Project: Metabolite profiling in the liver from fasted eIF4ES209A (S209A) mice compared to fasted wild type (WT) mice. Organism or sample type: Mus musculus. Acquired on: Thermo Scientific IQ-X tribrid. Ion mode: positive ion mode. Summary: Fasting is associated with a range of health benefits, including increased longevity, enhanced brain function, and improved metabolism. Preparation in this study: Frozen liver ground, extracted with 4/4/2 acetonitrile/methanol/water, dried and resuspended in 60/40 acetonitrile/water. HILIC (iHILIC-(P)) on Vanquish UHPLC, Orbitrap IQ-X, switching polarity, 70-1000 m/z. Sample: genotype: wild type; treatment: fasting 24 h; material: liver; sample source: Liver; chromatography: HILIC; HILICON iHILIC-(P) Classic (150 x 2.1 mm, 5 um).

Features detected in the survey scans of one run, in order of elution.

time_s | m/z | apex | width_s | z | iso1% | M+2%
182 | 157.170 | 5.7e4 | 53 | - | - | -
182 | 224.059 | 5.6e4 | 14 | - | - | -
182 | 253.119 | 5.5e4 | 20 | - | - | -
182 | 134.032 | 4.9e4 | 11 | - | - | -
182 | 135.027 | 4.0e4 | 8 | - | - | -
184 | 134.081 | 4.0e5 | 11 | 1 | 5 | -
184 | 141.066 | 7.7e4 | 18 | - | - | -
185 | 130.086 | 3.8e5 | 18 | 1 | 7 | -
185 | 366.338 | 1.1e5 | 17 | - | - | -
185 | 112.076 | 7.7e4 | 27 | - | - | -
187 | 191.049 | 1.7e5 | 15 | - | - | -
187 | 115.075 | 1.2e5 | 21 | - | - | -
187 | 202.071 | 8.2e4 | 17 | - | - | -
187 | 173.100 | 7.2e4 | 18 | - | - | -
187 | 395.203 | 5.6e4 | 24 | - | - | -
187 | 176.038 | 4.6e4 | 20 | - | - | -
187 | 233.077 | 4.6e4 | 17 | - | - | -
188 | 216.123 | 2.1e5 | 21 | - | - | -
188 | 199.108 | 1.6e5 | 23 | - | - | -
188 | 254.118 | 1.5e5 | 15 | 1 | 21 | -
188 | 76.039 | 8.6e4 | 24 | - | - | -
190 | 98.071 | 1.1e5 | 6 | - | - | -
190 | 103.087 | 7.4e4 | 10 | - | - | -
190 | 125.082 | 3.6e4 | 58 | - | - | -
191 | 234.134 | 5.7e5 | 21 | 1 | 10 | -
191 | 302.197 | 5.1e5 | 26 | 1 | 15 | -
191 | 168.033 | 2.0e5 | 10 | - | - | -
191 | 126.022 | 1.5e5 | 12 | - | - | -
191 | 143.118 | 1.5e5 | 13 | - | - | -
191 | 190.015 | 1.4e5 | 13 | - | - | -
191 | 332.332 | 6.1e4 | 16 | - | - | -
191 | 86.096 | 5.5e4 | 54 | - | - | -
191 | 283.104 | 5.4e4 | 12 | - | - | -
193 | 137.046 | 4.0e5 | 13 | 1 | 5 | -
193 | 200.092 | 1.6e5 | 21 | - | - | -
193 | 298.140 | 1.3e5 | 27 | - | - | -
193 | 342.338 | 1.1e5 | 18 | 1 | 20 | -
193 | 316.151 | 7.3e4 | 34 | - | - | -
193 | 204.087 | 6.0e4 | 15 | - | - | -
193 | 246.159 | 5.8e4 | 16 | - | - | -
